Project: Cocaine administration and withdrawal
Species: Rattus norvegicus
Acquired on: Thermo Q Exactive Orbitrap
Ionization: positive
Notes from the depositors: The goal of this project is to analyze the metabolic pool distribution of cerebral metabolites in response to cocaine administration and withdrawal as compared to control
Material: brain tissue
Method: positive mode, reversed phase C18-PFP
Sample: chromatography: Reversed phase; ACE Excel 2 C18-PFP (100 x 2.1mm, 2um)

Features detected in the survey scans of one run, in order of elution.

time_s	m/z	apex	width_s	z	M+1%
284	534.8	1.2e5	2	-	-
284	244.2	9.7e4	2	-	-
284	535.7	9.5e4	3	-	-
284	640.1	6.8e4	2	1	43
284	524.8	6.2e4	3	-	-
284	628.0	6.2e4	3	-	-
284	633.1	5.1e4	3	-	-
284	631.7	4.9e4	3	-	-
284	636.7	4.2e4	3	-	-
284	793.3	4.0e4	2	-	-
284	533.6	3.7e4	2	-	-
284	544.4	3.4e4	4	-	-
284	542.2	1.2e5	2	-	-
284	543.0	8.5e4	2	-	-
284	539.5	7.9e4	2	-	-
284	532.3	6.3e4	3	-	-
284	645.5	6.0e4	2	-	-
284	546.7	5.9e4	3	-	-
284	642.3	5.7e4	2	-	-
284	268.3	5.5e4	5	-	-
284	543.9	5.2e4	3	-	-
284	283.0	4.2e4	3	-	-
284	815.2	4.1e4	1	-	-
284	804.2	3.6e4	2	-	-
284	115.2	3.3e4	39	-	-
284	655.7	1.4e5	2	1	46
284	556.9	1.3e5	2	-	-
284	557.8	1.2e5	2	-	-
284	379.2	9.2e4	2	1	25
284	665.4	8.9e4	2	-	-
284	554.1	6.2e4	3	1	58
284	545.0	5.9e4	3	-	-
284	272.1	5.4e4	3	-	-
284	547.2	4.9e4	2	-	-
284	559.1	4.7e4	2	-	-
284	401.3	4.1e4	2	-	-
285	564.4	1.1e5	2	-	-
285	571.6	8.2e4	3	-	-
285	395.4	7.8e4	3	-	-
285	674.4	7.1e4	1	1	62
285	666.7	6.2e4	4	-	-
285	673.5	6.2e4	1	-	-
285	670.0	5.2e4	2	-	-
285	561.4	5.2e4	3	-	-
285	663.1	5.2e4	2	-	-
285	563.6	4.7e4	2	-	-
285	562.3	3.7e4	3	-	-
285	560.1	3.2e4	2	-	-
285	654.4	3.0e4	2	-	-
285	682.3	7.7e4	2	1	53
285	572.4	7.1e4	2	-	-
285	571.0	5.5e4	3	-	-
285	175.0	5.5e4	51	-	-
285	426.1	5.2e4	3	-	-
285	568.7	5.1e4	1	1	36
285	566.0	4.6e4	3	-	-
285	570.0	4.6e4	3	-	-
285	678.7	4.2e4	2	1	43
285	552.8	3.5e4	4	-	-
286	573.2	5.7e4	2	1	38
286	576.2	4.3e4	3	-	-
286	700.0	4.2e4	3	-	-
286	588.0	3.3e4	3	-	-
286	498.8	3.1e4	2	-	-
286	228.3	1.4e5	3	-	-
286	593.6	7.1e4	2	-	-
286	578.6	6.9e4	2	-	-
286	587.3	4.4e4	4	-	-
286	580.4	4.3e4	4	1	42
286	586.5	4.3e4	4	-	-
286	708.7	3.6e4	2	-	-
286	591.4	3.6e4	3	-	-
287	601.2	5.7e4	2	-	-
287	338.0	5.4e4	2	-	-
287	358.3	3.0e4	5	-	-
287	524.5	3.3e4	3	-	-
287	176.1	3.7e4	32	-	-
287	594.2	3.3e4	3	-	-
288	204.9	1.3e5	14	-	-
288	244.2	1.2e5	2	-	-
288	155.1	5.7e4	49	-	-
288	409.2	6.6e4	3	-	-
289	95.9	1.2e5	3	-	-
289	207.0	1.1e5	3	-	-
289	187.0	8.6e4	41	-	-
290	242.1	6.9e4	2	-	-
291	219.1	5.4e4	3	-	-
291	404.0	4.3e4	3	-	-
291	284.0	6.5e4	3	-	-
291	218.1	5.6e4	5	-	-
291	348.2	5.5e4	3	-	-
291	214.2	5.2e4	2	-	-
292	206.2	7.4e4	6	-	-
292	172.4	6.8e4	4	-	-
293	483.3	3.0e4	3	-	-
293	587.4	3.2e4	3	-	-
294	343.9	7.2e4	3	1	37
294	183.2	7.0e4	4	-	-
294	327.0	5.6e4	2	-	-
294	240.2	3.9e4	3	-	-
